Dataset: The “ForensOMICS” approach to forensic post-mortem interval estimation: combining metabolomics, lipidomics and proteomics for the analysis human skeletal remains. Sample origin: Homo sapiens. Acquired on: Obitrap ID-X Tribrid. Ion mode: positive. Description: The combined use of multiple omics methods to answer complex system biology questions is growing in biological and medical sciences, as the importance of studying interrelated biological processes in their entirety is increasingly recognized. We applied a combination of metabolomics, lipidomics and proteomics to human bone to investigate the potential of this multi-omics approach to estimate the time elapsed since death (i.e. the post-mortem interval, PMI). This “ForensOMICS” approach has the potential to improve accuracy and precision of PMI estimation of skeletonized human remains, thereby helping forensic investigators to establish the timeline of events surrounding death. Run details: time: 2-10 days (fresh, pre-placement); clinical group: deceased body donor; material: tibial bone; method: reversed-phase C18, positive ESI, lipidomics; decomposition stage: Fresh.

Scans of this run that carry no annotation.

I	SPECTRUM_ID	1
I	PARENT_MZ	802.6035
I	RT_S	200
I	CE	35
Mass | int
---: | ---:
137.9941 | 18
184.0734 | 100
238.9748 | 26
263.2351 | 22
265.9213 | 23
283.2640 | 39
290.2834 | 26
455.3387 | 29
513.7133 | 27
733.0873 | 27

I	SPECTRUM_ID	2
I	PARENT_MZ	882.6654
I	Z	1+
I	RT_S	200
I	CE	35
Mass | int
---: | ---:
145.0576 | 37
227.2006 | 100
233.2143 | 55
283.2626 | 92
301.1490 | 54
521.9323 | 66
541.9888 | 55
547.8401 | 59
878.1052 | 62

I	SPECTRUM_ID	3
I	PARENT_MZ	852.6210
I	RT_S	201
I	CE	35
Mass | int
---: | ---:
97.8547 | 38
119.0855 | 48
133.0856 | 50
140.8194 | 54
159.0581 | 60
321.1145 | 74
468.0537 | 80
852.6141 | 100

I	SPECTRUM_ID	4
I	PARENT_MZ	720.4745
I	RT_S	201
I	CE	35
Mass | int
---: | ---:
114.8507 | 15
155.0177 | 14
184.0746 | 20
349.0110 | 15
656.3804 | 16
656.4434 | 14
720.4824 | 100

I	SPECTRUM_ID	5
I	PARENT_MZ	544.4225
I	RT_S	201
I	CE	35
Mass | int
---: | ---:
88.9738 | 70
89.0595 | 100
152.0295 | 71
152.0425 | 73
227.1273 | 79
230.8374 | 73
414.3271 | 68
502.6763 | 71
509.3822 | 96
544.4246 | 69

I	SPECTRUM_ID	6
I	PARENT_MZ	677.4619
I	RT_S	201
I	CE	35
Mass | int
---: | ---:
83.9978 | 11
188.2349 | 11
234.2969 | 14
260.7539 | 12
290.0975 | 12
302.0050 | 15
467.9894 | 13
677.4529 | 100

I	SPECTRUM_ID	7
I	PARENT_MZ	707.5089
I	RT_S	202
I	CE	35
Mass | int
---: | ---:
89.0608 | 5
250.8187 | 5
263.9594 | 5
305.3254 | 5
332.0846 | 6
378.7174 | 5
403.3577 | 5
504.1829 | 5
619.4244 | 13
707.5012 | 100

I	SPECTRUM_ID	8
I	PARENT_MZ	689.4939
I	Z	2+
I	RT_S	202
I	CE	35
Mass | int
---: | ---:
173.4585 | 12
353.2305 | 7
409.2562 | 5
691.5115 | 100

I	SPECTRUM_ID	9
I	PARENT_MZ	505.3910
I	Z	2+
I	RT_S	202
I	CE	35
Mass | int
---: | ---:
117.0909 | 14
133.0859 | 100
173.4619 | 33
177.1122 | 56
199.1252 | 17
221.1384 | 25
362.2231 | 34
362.7246 | 13
503.3085 | 17
547.3322 | 13

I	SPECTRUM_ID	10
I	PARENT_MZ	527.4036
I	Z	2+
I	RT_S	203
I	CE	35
Mass | int
---: | ---:
133.0859 | 100
147.3515 | 24
147.3625 | 42
147.3713 | 23
173.4610 | 98
177.1122 | 57
221.1383 | 41
384.2376 | 35
493.3896 | 35
510.4108 | 34

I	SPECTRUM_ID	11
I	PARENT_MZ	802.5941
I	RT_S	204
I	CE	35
Mass | int
---: | ---:
122.0213 | 19
183.1904 | 20
184.0732 | 100
283.2636 | 27
302.8955 | 21
343.0336 | 21
591.4518 | 23
609.8142 | 23
620.2391 | 25
782.0246 | 25

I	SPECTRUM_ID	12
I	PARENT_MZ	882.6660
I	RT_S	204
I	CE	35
Mass | int
---: | ---:
181.1978 | 36
227.1268 | 36
227.2005 | 100
255.2319 | 50
283.2633 | 81
289.9726 | 43
291.9282 | 36
470.1219 | 41
504.8564 | 43
513.5895 | 38

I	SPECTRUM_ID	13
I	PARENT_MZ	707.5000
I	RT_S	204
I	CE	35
Mass | int
---: | ---:
273.7351 | 3
285.9105 | 4
343.9587 | 4
443.8817 | 3
445.7995 | 3
456.9452 | 4
498.9868 | 4
586.2095 | 4
619.4214 | 6
707.5006 | 100

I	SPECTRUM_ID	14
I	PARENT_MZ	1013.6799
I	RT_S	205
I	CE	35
Mass | int
---: | ---:
122.8313 | 4
127.0387 | 5
210.2488 | 5
344.4284 | 6
407.1122 | 6
579.3528 | 7
761.0428 | 7
784.0344 | 6
792.5641 | 6
1013.6808 | 100

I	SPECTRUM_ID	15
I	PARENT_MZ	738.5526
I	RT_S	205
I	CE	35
Mass | int
---: | ---:
146.8573 | 67
195.0183 | 98
201.9853 | 78
261.7445 | 83
270.1573 | 94
393.7830 | 93
572.3807 | 100

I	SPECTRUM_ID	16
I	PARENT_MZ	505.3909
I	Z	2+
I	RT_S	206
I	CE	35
Mass | int
---: | ---:
102.0675 | 13
133.0858 | 100
173.4574 | 26
177.1122 | 44
199.1254 | 27
221.1383 | 18
362.2230 | 25
362.7243 | 13
503.3072 | 15
547.3334 | 19

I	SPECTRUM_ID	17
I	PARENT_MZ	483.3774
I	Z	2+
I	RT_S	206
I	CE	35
Mass | int
---: | ---:
133.0858 | 100
173.4648 | 13
177.1122 | 49
199.1252 | 19
221.1385 | 27
283.1754 | 24
284.1789 | 14
340.2098 | 28
466.3830 | 30
503.3069 | 14

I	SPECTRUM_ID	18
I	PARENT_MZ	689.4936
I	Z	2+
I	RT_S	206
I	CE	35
Mass | int
---: | ---:
173.4599 | 9
691.5134 | 100

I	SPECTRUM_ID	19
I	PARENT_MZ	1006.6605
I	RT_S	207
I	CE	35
Mass | int
---: | ---:
163.1115 | 63
219.1745 | 100
259.1690 | 62
261.7252 | 52
392.2478 | 48
392.8777 | 51
427.3345 | 47
487.2020 | 70
635.2451 | 54
653.2635 | 73

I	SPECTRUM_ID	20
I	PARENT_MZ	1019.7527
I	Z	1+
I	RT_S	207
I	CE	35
Mass | int
---: | ---:
105.9168 | 65
119.0171 | 62
119.0576 | 63
162.9586 | 75
715.4741 | 88
783.7537 | 100

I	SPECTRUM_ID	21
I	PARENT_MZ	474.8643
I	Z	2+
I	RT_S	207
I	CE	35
Mass | int
---: | ---:
133.0861 | 19
173.4581 | 100
173.4670 | 16
207.8601 | 15
214.6470 | 14
391.4866 | 14
416.1898 | 15
438.5535 | 15
614.2191 | 17
874.6509 | 17

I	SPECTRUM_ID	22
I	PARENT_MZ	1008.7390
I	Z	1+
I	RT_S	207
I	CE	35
Mass | int
---: | ---:
226.2681 | 89
298.0287 | 82
343.9120 | 91
507.7292 | 87
704.3702 | 91
749.0998 | 98
869.1083 | 92
898.7923 | 90
900.0908 | 90
1001.3033 | 100

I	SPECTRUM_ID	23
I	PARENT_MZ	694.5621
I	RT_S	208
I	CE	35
Mass | int
---: | ---:
102.8631 | 41
180.0937 | 41
393.7726 | 52
463.3150 | 100
545.0156 | 47
588.5643 | 52
631.4927 | 75

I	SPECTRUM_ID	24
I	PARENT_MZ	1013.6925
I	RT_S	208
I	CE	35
Mass | int
---: | ---:
176.2081 | 8
180.0690 | 8
192.0018 | 9
270.2402 | 9
371.9796 | 10
517.3831 | 9
551.0672 | 11
671.2271 | 11
971.2311 | 11
1013.6842 | 100

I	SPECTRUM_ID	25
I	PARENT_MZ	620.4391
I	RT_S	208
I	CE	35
Mass | int
---: | ---:
89.0597 | 28
133.0859 | 28
147.1635 | 13
177.1120 | 11
184.0741 | 11
211.1726 | 13
227.2001 | 13
277.2166 | 22
603.4115 | 38
620.4448 | 100

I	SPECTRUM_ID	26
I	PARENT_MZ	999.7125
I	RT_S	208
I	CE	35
Mass | int
---: | ---:
122.8350 | 14
133.0979 | 14
173.9530 | 20
229.2109 | 20
363.2062 | 20
527.3353 | 19
606.7191 | 20
999.7056 | 100

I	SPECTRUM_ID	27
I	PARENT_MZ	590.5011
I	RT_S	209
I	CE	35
Mass | int
---: | ---:
159.0280 | 46
161.8511 | 46
247.0038 | 44
321.1824 | 42
344.1276 | 43
467.3731 | 100
498.2164 | 47

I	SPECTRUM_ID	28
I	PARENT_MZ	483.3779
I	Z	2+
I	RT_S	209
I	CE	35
Mass | int
---: | ---:
133.0859 | 100
173.4570 | 31
173.4665 | 15
177.1122 | 47
199.1255 | 14
221.1385 | 17
283.1754 | 28
284.1790 | 19
340.2099 | 28
466.3832 | 40

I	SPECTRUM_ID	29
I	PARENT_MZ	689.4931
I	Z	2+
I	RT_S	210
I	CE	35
Mass | int
---: | ---:
173.4596 | 20
691.5142 | 100

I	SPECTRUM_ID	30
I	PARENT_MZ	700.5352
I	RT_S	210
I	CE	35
Mass | int
---: | ---:
87.0448 | 25
89.0603 | 100
117.0914 | 27
133.0869 | 86
163.9640 | 25
177.1126 | 33
185.8184 | 24
248.9477 | 27
276.8242 | 24
339.2930 | 35

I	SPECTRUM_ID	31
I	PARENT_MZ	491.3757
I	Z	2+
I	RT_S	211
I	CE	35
Mass | int
---: | ---:
109.1011 | 16
133.0858 | 28
173.4548 | 16
173.4641 | 70
177.1120 | 16
288.9227 | 21
356.8522 | 14
493.3152 | 41
493.3898 | 100
860.4119 | 13

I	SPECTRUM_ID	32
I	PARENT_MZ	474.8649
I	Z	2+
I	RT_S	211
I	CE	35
Mass | int
---: | ---:
117.3230 | 7
140.1881 | 7
160.8387 | 7
173.4579 | 100
173.4674 | 24
195.9989 | 9
204.1254 | 10
274.5331 | 10
501.7581 | 9
741.2858 | 10

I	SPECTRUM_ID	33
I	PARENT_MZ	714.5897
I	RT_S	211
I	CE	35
Mass | int
---: | ---:
89.0602 | 76
133.0866 | 54
227.1292 | 99
339.2920 | 53
406.4302 | 53
455.1931 | 54
509.3889 | 68
591.5894 | 49
629.6626 | 48
679.4789 | 100

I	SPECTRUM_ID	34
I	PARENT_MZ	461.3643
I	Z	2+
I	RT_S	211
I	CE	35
Mass | int
---: | ---:
133.0858 | 75
173.4598 | 100
177.1120 | 34
199.1258 | 14
221.1382 | 23
318.1964 | 18
443.3530 | 22
461.3630 | 35
599.8873 | 14
695.1044 | 16

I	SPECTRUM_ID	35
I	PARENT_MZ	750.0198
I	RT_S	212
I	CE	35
Mass | int
---: | ---:
87.9441 | 13
89.0596 | 25
96.8909 | 15
104.0383 | 14
104.1387 | 16
146.0336 | 19
184.0735 | 100
397.9566 | 28
540.3304 | 26

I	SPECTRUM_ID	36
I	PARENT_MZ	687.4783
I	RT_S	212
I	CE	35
Mass | int
---: | ---:
89.0597 | 46
133.0861 | 22
238.1083 | 22
316.9366 | 21
340.2936 | 34
494.3924 | 45
495.2684 | 20
565.5661 | 22
616.5038 | 30
687.4789 | 100

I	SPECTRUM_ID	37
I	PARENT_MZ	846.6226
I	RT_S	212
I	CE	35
Mass | int
---: | ---:
219.0995 | 87
227.1285 | 79
281.6905 | 100
344.2882 | 85
408.4112 | 89
411.9158 | 83
427.6701 | 90
555.5616 | 80
571.4199 | 90
841.9772 | 83

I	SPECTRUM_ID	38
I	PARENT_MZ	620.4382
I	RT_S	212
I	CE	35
Mass | int
---: | ---:
89.0597 | 29
121.0651 | 12
133.0860 | 25
227.2001 | 18
277.2168 | 19
349.0584 | 13
361.8310 | 12
576.2781 | 14
603.4103 | 35
620.4448 | 100

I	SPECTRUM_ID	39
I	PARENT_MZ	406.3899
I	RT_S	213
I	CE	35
Mass | int
---: | ---:
74.0964 | 96
96.8871 | 83
105.9817 | 88
181.8436 | 88
212.8235 | 100
246.0736 | 90

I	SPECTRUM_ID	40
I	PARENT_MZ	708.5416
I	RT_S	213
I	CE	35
Mass | int
---: | ---:
89.0601 | 31
227.2018 | 61
383.1439 | 47
439.2066 | 45
495.2708 | 100
509.7606 | 23
551.3327 | 45
607.3934 | 33
663.4582 | 95
666.4811 | 22

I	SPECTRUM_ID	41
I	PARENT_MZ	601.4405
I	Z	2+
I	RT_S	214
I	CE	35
Mass | int
---: | ---:
133.0858 | 83
173.4630 | 100
177.1123 | 22
221.1405 | 15
243.7572 | 14
343.0760 | 14
375.7911 | 13
585.4466 | 15
634.1575 | 13
865.4645 | 12

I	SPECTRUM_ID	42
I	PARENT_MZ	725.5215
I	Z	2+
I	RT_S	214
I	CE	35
Mass | int
---: | ---:
133.0858 | 34
173.4628 | 100
177.1119 | 21
210.9315 | 7
218.3297 | 7
221.1394 | 12
230.1235 | 7
550.1321 | 8
560.9832 | 8
1059.4027 | 8

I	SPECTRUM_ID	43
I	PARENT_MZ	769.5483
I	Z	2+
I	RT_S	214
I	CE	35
Mass | int
---: | ---:
133.0859 | 36
173.4552 | 56
173.4648 | 100
221.1378 | 13
235.1798 | 11
265.1653 | 12
334.8190 | 12
380.8469 | 11
535.0826 | 13
939.4338 | 13

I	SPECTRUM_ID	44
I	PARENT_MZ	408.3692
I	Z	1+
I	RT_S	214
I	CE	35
Mass | int
---: | ---:
74.1072 | 41
80.9478 | 60
88.1121 | 39
89.0598 | 72
122.9748 | 37
177.0386 | 40
189.1571 | 43
195.1233 | 100
250.1765 | 43
254.1017 | 43

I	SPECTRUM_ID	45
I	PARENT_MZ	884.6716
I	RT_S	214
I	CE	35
Mass | int
---: | ---:
227.2008 | 100
359.2804 | 3
884.6696 | 22

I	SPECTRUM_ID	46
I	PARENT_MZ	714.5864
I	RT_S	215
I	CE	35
Mass | int
---: | ---:
103.1165 | 57
166.9919 | 59
227.1280 | 81
283.2642 | 100
283.6859 | 66
306.2465 | 64
317.9732 | 62
339.2920 | 96
392.7668 | 64
674.8256 | 66

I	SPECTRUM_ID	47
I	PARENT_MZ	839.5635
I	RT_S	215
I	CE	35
Mass | int
---: | ---:
150.8436 | 7
168.9414 | 7
227.2010 | 15
280.8609 | 7
283.2625 | 17
512.7413 | 9
594.4430 | 8
770.8596 | 9
818.5960 | 9
839.5679 | 100

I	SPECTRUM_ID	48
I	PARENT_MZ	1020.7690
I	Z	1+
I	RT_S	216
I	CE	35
Mass | int
---: | ---:
160.9539 | 73
247.1051 | 75
259.9208 | 88
260.3267 | 75
321.2061 | 85
477.8374 | 79
478.5621 | 88
606.2014 | 84
758.0048 | 100
968.0989 | 90

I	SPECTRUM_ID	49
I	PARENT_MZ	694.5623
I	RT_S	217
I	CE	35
Mass | int
---: | ---:
343.7653 | 56
383.8088 | 49
387.2162 | 51
431.9713 | 57
463.3147 | 70
613.4861 | 90
631.4926 | 100
653.2753 | 53

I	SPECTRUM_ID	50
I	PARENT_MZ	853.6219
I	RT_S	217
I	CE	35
Mass | int
---: | ---:
93.9763 | 46
222.8353 | 74
246.9574 | 74
331.8921 | 100

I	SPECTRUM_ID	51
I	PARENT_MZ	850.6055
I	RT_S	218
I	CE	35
Mass | int
---: | ---:
109.1374 | 65
124.0432 | 59
156.8909 | 73
208.9214 | 71
239.1000 | 75
243.1855 | 87
258.7562 | 82
587.1138 | 91
777.0078 | 100
844.9276 | 89

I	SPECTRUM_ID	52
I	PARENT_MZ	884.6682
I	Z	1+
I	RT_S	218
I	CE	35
Mass | int
---: | ---:
227.2007 | 100
884.6696 | 16

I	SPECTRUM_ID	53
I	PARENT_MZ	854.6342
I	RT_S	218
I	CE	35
Mass | int
---: | ---:
144.1599 | 35
215.2352 | 47
227.1276 | 100
227.2005 | 48
235.2851 | 54
235.7457 | 41
308.0256 | 50
510.0131 | 51
676.1482 | 63
755.6508 | 61

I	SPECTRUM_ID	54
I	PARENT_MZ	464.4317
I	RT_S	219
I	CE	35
Mass | int
---: | ---:
71.0854 | 85
85.1013 | 53
89.0596 | 99
127.0999 | 41
149.0237 | 100
166.2129 | 46
315.2159 | 41
337.8943 | 42
377.9857 | 41
385.8188 | 47

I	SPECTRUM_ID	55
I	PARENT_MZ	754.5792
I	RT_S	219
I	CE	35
Mass | int
---: | ---:
87.0438 | 47
121.9995 | 49
125.9410 | 57
127.0938 | 52
137.1516 | 62
284.3468 | 74
356.7132 | 79
542.6794 | 79
610.1947 | 100
614.3156 | 85

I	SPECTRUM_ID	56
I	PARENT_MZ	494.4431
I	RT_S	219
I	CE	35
Mass | int
---: | ---:
71.0854 | 79
85.1011 | 87
85.8672 | 42
87.0439 | 53
89.0598 | 44
149.8536 | 39
316.2900 | 43
351.1769 | 37
449.3639 | 100
451.3127 | 40

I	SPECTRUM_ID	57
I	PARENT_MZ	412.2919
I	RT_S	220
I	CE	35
Mass | int
---: | ---:
70.4244 | 6
74.6502 | 6
87.0439 | 10
150.2977 | 6
153.5267 | 6
173.4595 | 100
193.1709 | 6
210.6159 | 7
212.6637 | 6
293.9161 | 6

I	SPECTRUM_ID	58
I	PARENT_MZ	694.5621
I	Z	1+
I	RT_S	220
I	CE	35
Mass | int
---: | ---:
160.9381 | 38
339.2897 | 44
339.7898 | 36
348.8505 | 39
365.1320 | 39
447.4564 | 45
491.3737 | 45
613.4837 | 100
631.4944 | 50
636.6611 | 47

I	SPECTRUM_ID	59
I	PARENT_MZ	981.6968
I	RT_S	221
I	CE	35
Mass | int
---: | ---:
135.9938 | 33
173.0072 | 34
194.8203 | 33
272.7721 | 34
315.0424 | 34
391.8420 | 38
430.1942 | 40
528.1683 | 34
692.4677 | 35
981.6993 | 100

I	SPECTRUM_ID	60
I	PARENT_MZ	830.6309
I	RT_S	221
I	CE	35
Mass | int
---: | ---:
186.0314 | 59
209.1407 | 63
227.1279 | 100
311.2966 | 59
331.3314 | 60
374.7799 | 58
467.3743 | 73
558.6519 | 65
615.9505 | 69
625.8368 | 72

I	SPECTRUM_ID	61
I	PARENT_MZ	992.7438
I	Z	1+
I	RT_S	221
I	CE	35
Mass | int
---: | ---:
103.9586 | 63
113.1227 | 52
163.1080 | 73
184.1325 | 82
232.8100 | 69
243.0822 | 76
479.2582 | 94
547.8666 | 83
573.3668 | 100

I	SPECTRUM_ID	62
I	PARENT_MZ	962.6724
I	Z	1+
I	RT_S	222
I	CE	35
Mass | int
---: | ---:
120.8527 | 43
133.0858 | 100
138.1807 | 42
286.7421 | 77
313.3107 | 69
419.2015 | 62
634.6116 | 67
791.0134 | 65
914.8986 | 69
947.6871 | 100

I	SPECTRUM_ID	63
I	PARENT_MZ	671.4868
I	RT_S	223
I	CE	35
Mass | int
---: | ---:
89.0595 | 6
157.8987 | 2
335.2197 | 6
391.2466 | 3
534.9127 | 2
671.4866 | 100

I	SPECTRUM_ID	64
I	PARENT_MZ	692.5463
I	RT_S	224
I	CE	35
Mass | int
---: | ---:
88.1040 | 26
94.8706 | 27
139.8706 | 25
184.0732 | 100
293.2107 | 29
324.2343 | 24
337.2767 | 25
339.2911 | 38
354.9079 | 23
629.4772 | 52

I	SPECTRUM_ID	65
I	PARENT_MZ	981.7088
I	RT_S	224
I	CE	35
Mass | int
---: | ---:
194.1600 | 19
213.0185 | 20
234.7346 | 21
323.0655 | 21
512.3213 | 22
528.8676 | 25
601.1782 | 23
602.2400 | 24
893.6099 | 34
981.6963 | 100

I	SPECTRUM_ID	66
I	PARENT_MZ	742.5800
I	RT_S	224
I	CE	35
Mass | int
---: | ---:
89.9693 | 23
93.0699 | 28
113.8607 | 35
142.9850 | 38
174.8209 | 53
227.1282 | 100
283.7945 | 49
346.8379 | 54
606.7368 | 55
706.6812 | 55

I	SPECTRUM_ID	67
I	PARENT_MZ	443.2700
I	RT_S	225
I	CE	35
Mass | int
---: | ---:
117.0908 | 40
247.8787 | 22
248.0851 | 26
278.3232 | 23
323.2261 | 59
341.2364 | 100

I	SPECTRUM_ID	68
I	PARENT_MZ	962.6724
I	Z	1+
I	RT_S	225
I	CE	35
Mass | int
---: | ---:
163.1116 | 6
219.1746 | 6
415.1762 | 11
471.2380 | 9
527.3010 | 12
637.3011 | 10
675.3559 | 6
731.4169 | 7
749.4233 | 6
962.6719 | 100

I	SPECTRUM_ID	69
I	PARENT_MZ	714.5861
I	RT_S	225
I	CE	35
Mass | int
---: | ---:
212.1445 | 71
289.1794 | 70
334.9545 | 57
363.9649 | 75
493.3942 | 70
531.4612 | 60
596.6981 | 66
639.5687 | 67
646.4788 | 100
693.2733 | 71

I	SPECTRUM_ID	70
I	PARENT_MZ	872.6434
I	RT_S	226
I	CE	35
Mass | int
---: | ---:
144.1513 | 65
157.8182 | 69
162.2115 | 63
493.3850 | 90
504.8245 | 96
540.1651 | 100
751.4186 | 84

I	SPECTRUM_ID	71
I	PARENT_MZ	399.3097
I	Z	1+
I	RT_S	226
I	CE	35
Mass | int
---: | ---:
129.0547 | 2
167.0231 | 1
199.8425 | 2
221.2122 | 1
234.1522 | 2
268.1332 | 1
303.8425 | 2
318.8454 | 2
392.1333 | 2
399.3089 | 100

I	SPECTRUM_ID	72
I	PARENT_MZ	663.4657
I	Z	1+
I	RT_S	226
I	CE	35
Mass | int
---: | ---:
283.9113 | 1
327.0800 | 1
383.1424 | 2
439.2036 | 2
495.2690 | 4
541.6434 | 1
551.3306 | 1
575.3917 | 1
607.3936 | 3
663.4694 | 100

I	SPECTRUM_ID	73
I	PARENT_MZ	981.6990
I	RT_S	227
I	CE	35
Mass | int
---: | ---:
121.1273 | 8
170.8049 | 10
302.9957 | 12
779.6841 | 12
794.5703 | 12
893.6090 | 23
981.6981 | 100

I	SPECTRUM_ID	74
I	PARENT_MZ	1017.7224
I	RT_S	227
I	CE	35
Mass | int
---: | ---:
111.1211 | 4
111.9933 | 5
136.1163 | 7
184.0052 | 8
230.2235 | 7
235.1081 | 7
587.8921 | 8
1017.7173 | 100

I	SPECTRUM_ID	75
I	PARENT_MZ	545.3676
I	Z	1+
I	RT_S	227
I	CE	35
Mass | int
---: | ---:
88.0413 | 3
89.0126 | 3
243.9314 | 4
254.9837 | 3
334.3451 | 3
451.8323 | 3
481.1056 | 4
487.3589 | 4
545.3660 | 100

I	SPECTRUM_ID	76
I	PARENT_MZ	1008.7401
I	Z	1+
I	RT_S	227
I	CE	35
Mass | int
---: | ---:
106.0730 | 42
133.0861 | 100
144.8598 | 57
147.9767 | 53
399.4577 | 91
797.0374 | 78
922.6298 | 100
949.4349 | 78

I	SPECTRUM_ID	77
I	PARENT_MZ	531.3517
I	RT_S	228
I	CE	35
Mass | int
---: | ---:
153.1143 | 5
221.0639 | 5
401.2694 | 6
473.3455 | 9
484.4128 | 5
500.7077 | 5
531.3503 | 100

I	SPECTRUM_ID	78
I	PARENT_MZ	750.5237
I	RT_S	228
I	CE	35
Mass | int
---: | ---:
176.0156 | 8
184.0723 | 11
201.8116 | 7
218.0721 | 8
241.2695 | 7
283.2628 | 9
473.8134 | 8
586.5865 | 9
694.5436 | 9
750.5284 | 100

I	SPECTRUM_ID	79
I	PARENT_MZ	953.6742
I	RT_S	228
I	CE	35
Mass | int
---: | ---:
116.8400 | 3
408.2953 | 4
566.1619 | 5
953.6730 | 100

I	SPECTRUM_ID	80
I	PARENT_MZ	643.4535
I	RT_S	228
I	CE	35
Mass | int
---: | ---:
89.0595 | 10
95.0855 | 5
133.0862 | 5
313.2747 | 4
333.2034 | 4
423.7615 | 5
468.3770 | 5
555.3670 | 7
590.4866 | 6
643.4549 | 100

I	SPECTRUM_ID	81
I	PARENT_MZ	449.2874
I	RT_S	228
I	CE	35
Mass | int
---: | ---:
70.0650 | 8
89.0597 | 11
90.9767 | 13
162.1830 | 8
167.0995 | 8
314.9256 | 9
428.7084 | 9
449.2881 | 100

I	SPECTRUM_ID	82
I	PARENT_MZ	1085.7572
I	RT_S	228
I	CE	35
Mass | int
---: | ---:
112.9971 | 1
126.9380 | 2
150.1723 | 2
152.8694 | 2
215.1578 | 3
484.5676 | 3
661.7686 | 3
1076.8055 | 3
1085.7538 | 100

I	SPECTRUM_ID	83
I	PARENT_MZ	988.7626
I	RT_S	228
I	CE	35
Mass | int
---: | ---:
220.7767 | 43
277.2181 | 100
293.2119 | 52
329.8097 | 43
360.3716 | 58
365.1273 | 54
467.3732 | 62
589.4834 | 86
657.3611 | 54
778.0356 | 48

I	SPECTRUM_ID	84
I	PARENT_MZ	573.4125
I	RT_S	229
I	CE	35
Mass | int
---: | ---:
89.0597 | 11
177.1116 | 6
203.9443 | 6
233.0762 | 8
261.1467 | 6
317.2119 | 6
463.3548 | 6
488.5549 | 7
513.9897 | 6
573.4139 | 100

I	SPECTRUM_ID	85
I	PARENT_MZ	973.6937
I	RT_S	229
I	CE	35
Mass | int
---: | ---:
109.1012 | 12
277.2172 | 8
423.2756 | 11
467.3739 | 15
468.3781 | 17
507.4052 | 8
508.4086 | 13
546.3916 | 8
590.4845 | 10
973.6909 | 100

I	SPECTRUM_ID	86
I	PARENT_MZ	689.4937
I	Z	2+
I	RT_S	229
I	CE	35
Mass | int
---: | ---:
147.3416 | 3
147.3523 | 3
147.3625 | 5
173.4628 | 12
184.0733 | 21
353.2301 | 5
409.2576 | 3
519.3667 | 3
575.3914 | 5
691.5109 | 100

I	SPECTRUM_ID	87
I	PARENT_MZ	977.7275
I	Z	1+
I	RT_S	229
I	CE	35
Mass | int
---: | ---:
247.9846 | 2
353.2313 | 5
485.8553 | 1
531.4074 | 2
549.5336 | 2
629.8433 | 1
647.4880 | 18
721.4896 | 12
784.2875 | 2
977.7281 | 100

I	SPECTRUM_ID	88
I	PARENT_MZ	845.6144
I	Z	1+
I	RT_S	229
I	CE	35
Mass | int
---: | ---:
93.9586 | 2
184.0738 | 10
353.2320 | 4
417.1918 | 2
515.3719 | 3
563.3573 | 7
643.1384 | 2
647.4915 | 2
673.5053 | 9
845.6118 | 100

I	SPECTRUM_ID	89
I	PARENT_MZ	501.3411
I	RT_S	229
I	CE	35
Mass | int
---: | ---:
73.9902 | 2
75.0489 | 2
273.1327 | 2
297.8114 | 2
319.1394 | 2
443.3362 | 3
501.3406 | 100

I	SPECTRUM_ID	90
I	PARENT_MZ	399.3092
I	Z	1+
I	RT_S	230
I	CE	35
Mass | int
---: | ---:
65.0062 | 1
71.0854 | 1
282.0995 | 1
300.8360 | 1
331.7262 | 1
399.3087 | 100

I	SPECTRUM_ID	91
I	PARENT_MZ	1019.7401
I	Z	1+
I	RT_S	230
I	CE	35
Mass | int
---: | ---:
318.3205 | 2
353.2309 | 3
523.2897 | 2
647.9217 | 2
649.3886 | 3
673.5043 | 11
745.5270 | 3
845.6142 | 6
931.6501 | 15
1019.7368 | 100

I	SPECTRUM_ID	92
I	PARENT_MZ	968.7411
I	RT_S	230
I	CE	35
Mass | int
---: | ---:
114.8635 | 59
144.8957 | 58
146.8762 | 61
154.1980 | 68
158.8280 | 70
207.8377 | 77
273.3412 | 78
330.0506 | 90
597.7396 | 90
719.5015 | 100

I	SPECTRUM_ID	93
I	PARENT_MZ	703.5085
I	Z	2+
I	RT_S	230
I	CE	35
Mass | int
---: | ---:
133.0858 | 3
147.3596 | 5
173.4598 | 11
533.3814 | 10
561.3749 | 3
587.3927 | 4
671.4848 | 3
687.4802 | 3
705.5238 | 100
1365.9066 | 3

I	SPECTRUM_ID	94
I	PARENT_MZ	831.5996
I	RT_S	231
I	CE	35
Mass | int
---: | ---:
109.1012 | 5
184.0731 | 4
349.1991 | 6
468.3790 | 8
505.0199 | 5
593.4646 | 5
638.4714 | 5
757.4938 | 5
792.5175 | 5
831.5903 | 100

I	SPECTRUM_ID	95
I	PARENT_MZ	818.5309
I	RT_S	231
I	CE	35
Mass | int
---: | ---:
124.9999 | 3
127.0467 | 3
129.0164 | 3
178.1907 | 4
184.0732 | 69
277.7164 | 4
296.6848 | 4
678.4756 | 7
775.3918 | 5
818.5292 | 100

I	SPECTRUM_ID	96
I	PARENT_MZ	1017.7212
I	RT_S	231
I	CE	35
Mass | int
---: | ---:
194.8668 | 4
220.9350 | 4
379.7720 | 4
489.2166 | 4
673.5051 | 8
698.9413 | 6
735.4647 | 6
843.6058 | 7
929.6282 | 17
1017.7176 | 100

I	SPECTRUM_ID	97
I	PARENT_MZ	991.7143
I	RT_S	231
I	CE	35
Mass | int
---: | ---:
107.0852 | 5
117.0697 | 5
305.3474 | 7
306.9337 | 7
416.7648 | 7
552.6947 | 8
735.4664 | 9
903.6141 | 9
991.6998 | 100

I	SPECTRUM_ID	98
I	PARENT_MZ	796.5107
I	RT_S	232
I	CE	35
Mass | int
---: | ---:
109.1010 | 2
146.9816 | 2
227.2007 | 100
613.4810 | 18
737.4720 | 15

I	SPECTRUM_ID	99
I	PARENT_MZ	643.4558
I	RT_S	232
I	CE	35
Mass | int
---: | ---:
89.0597 | 15
133.0858 | 17
227.1281 | 12
228.1309 | 10
333.2035 | 12
387.6541 | 8
590.4846 | 15
597.4130 | 18
625.4416 | 8
643.4554 | 100

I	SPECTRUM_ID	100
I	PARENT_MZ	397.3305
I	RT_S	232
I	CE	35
Mass | int
---: | ---:
81.0696 | 7
129.8849 | 7
267.7583 | 9
273.8391 | 9
338.1869 | 13
375.9699 | 7
397.3297 | 100
